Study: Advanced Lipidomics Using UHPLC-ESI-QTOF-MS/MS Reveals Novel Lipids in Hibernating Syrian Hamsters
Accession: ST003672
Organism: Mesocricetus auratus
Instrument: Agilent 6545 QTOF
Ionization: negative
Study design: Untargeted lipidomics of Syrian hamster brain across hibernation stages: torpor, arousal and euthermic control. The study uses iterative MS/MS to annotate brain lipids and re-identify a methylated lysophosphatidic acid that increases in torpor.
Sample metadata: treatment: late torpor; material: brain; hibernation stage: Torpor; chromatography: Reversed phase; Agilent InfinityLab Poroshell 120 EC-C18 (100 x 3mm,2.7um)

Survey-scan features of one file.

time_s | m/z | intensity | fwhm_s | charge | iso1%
41 | 303.083 | 1.3e5 | 3 | 1 | 12
41 | 285.073 | 7.5e4 | 3 | 1 | 13
41 | 500.083 | 1.1e4 | 2 | - | -
41 | 224.023 | 8.4e3 | 3 | - | -
42 | 195.992 | 2.5e4 | 3 | - | -
42 | 188.056 | 1.2e4 | 3 | - | -
42 | 174.041 | 1.4e5 | 3 | 1 | 6
42 | 130.051 | 5.7e4 | 3 | 1 | 7
42 | 138.970 | 1.6e4 | 2 | - | -
43 | 273.038 | 8.1e4 | 2 | - | -
43 | 577.128 | 1.9e4 | 2 | - | -
43 | 131.034 | 1.3e4 | 3 | - | -
43 | 328.034 | 1.2e4 | 2 | - | -
43 | 117.019 | 1.2e4 | 2 | - | -
43 | 167.997 | 9.8e3 | 2 | - | -
43 | 456.093 | 9.5e3 | 2 | - | -
43 | 161.045 | 9.4e3 | 5 | - | -
43 | 128.035 | 2.4e5 | 2 | 1 | 4
43 | 122.969 | 2.1e5 | 2 | - | -
43 | 187.072 | 1.6e5 | 2 | 1 | 8
43 | 152.002 | 1.2e5 | 2 | - | -
43 | 166.017 | 1.1e5 | 2 | - | -
43 | 100.968 | 5.9e4 | 2 | - | -
43 | 146.046 | 3.4e4 | 3 | 1 | 7
43 | 296.007 | 3.3e4 | 2 | - | -
43 | 124.991 | 2.6e4 | 2 | - | -
43 | 102.056 | 2.6e4 | 5 | 1 | 5
43 | 115.004 | 2.3e4 | 4 | - | -
43 | 308.098 | 2.1e4 | 2 | 1 | 19
43 | 180.033 | 2.1e4 | 2 | - | -
43 | 185.021 | 1.9e4 | 2 | - | -
43 | 280.103 | 1.5e4 | 4 | 1 | 27
43 | 125.071 | 1.5e4 | 3 | - | -
43 | 173.052 | 1.3e4 | 2 | - | -
43 | 111.045 | 1.3e4 | 2 | - | -
43 | 105.019 | 1.3e4 | 3 | - | -
43 | 218.994 | 1.3e4 | 2 | - | -
43 | 216.978 | 1.2e4 | 2 | - | -
43 | 217.081 | 1.1e4 | 2 | - | -
43 | 470.108 | 1.1e4 | 1 | - | -
